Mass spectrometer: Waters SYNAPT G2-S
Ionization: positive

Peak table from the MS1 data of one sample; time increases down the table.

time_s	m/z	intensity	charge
49	100.076	7.5e2	-
49	125.108	6.4e2	-
49	195.149	5.3e2	-
51	439.171	1.4e3	-
51	169.134	1.2e3	-
51	210.111	1.1e3	-
51	171.149	1.0e3	-
51	137.060	9.5e2	-
51	169.097	8.8e2	-
51	154.086	8.5e2	-
51	225.124	7.4e2	-
51	238.154	5.8e2	-
51	395.239	5.7e2	-
51	150.091	4.7e2	-
51	299.127	3.9e2	-
51	424.200	3.8e2	-
51	125.071	3.6e2	-
52	180.113	1.7e3	-
52	311.181	1.6e3	-
52	196.169	1.5e3	-
52	373.135	1.5e3	-
52	137.096	1.3e3	-
52	123.117	1.3e3	-
52	151.123	1.2e3	-
52	109.101	1.1e3	-
52	167.117	1.0e3	-
52	151.075	9.6e2	-
52	237.122	9.1e2	-
52	203.117	9.0e2	-
52	153.102	9.0e2	-
52	147.117	8.9e2	-
52	195.113	8.9e2	-
52	133.101	8.9e2	-
52	145.102	8.8e2	-
52	123.044	8.7e2	-
52	135.080	8.5e2	-
52	191.143	8.5e2	-
52	193.096	8.2e2	-
52	175.147	8.1e2	-
52	209.153	7.8e2	-
52	165.139	7.8e2	-
52	163.087	7.3e2	-
52	283.150	6.3e2	-
52	413.248	6.2e2	-
52	227.140	6.2e2	-
52	130.065	5.9e2	-
52	399.271	5.9e2	-
52	369.153	5.8e2	-
52	226.106	5.8e2	-
52	288.087	5.7e2	-
52	138.055	5.6e2	-
52	210.186	5.6e2	-
52	136.076	5.4e2	-
52	120.081	5.4e2	-
52	265.114	5.2e2	-
52	181.133	4.9e2	-
52	239.138	4.8e2	-
52	189.127	4.7e2	-
52	385.122	4.7e2	-
52	212.128	4.6e2	-
52	199.145	4.5e2	-
52	247.133	4.5e2	-
52	192.065	4.5e2	-
52	112.075	4.5e2	-
52	149.107	4.4e2	-
52	275.103	4.2e2	-
52	194.081	4.2e2	-
52	188.070	4.1e2	-
52	230.139	4.1e2	-
52	234.124	4.0e2	-
52	198.111	3.8e2	-
53	209.164	1.3e3	-
53	226.180	1.2e3	-
53	194.154	1.1e3	-
53	197.128	1.0e3	-
53	211.107	9.7e2	-
53	329.160	8.7e2	-
53	149.096	7.7e2	-
53	111.092	7.4e2	-
53	178.086	5.3e2	-
53	156.113	4.8e2	-
53	114.067	4.2e2	-
53	199.181	3.5e2	-
53	236.091	3.2e2	-
54	524.367	9.6e2	-
54	153.054	8.0e2	-
54	242.011	7.8e2	-
54	112.087	7.7e2	-
54	267.146	4.8e2	-
54	303.135	3.8e2	-
55	150.102	8.9e2	-
55	267.128	7.3e2	-
56	327.142	7.0e2	-
57	799.239	4.6e2	-
58	781.145	6.8e2	-
58	220.063	6.0e2	-
58	265.141	3.6e2	-
58	763.215	3.4e2	-
59	305.302	1.5e3	-
59	339.104	9.4e2	-
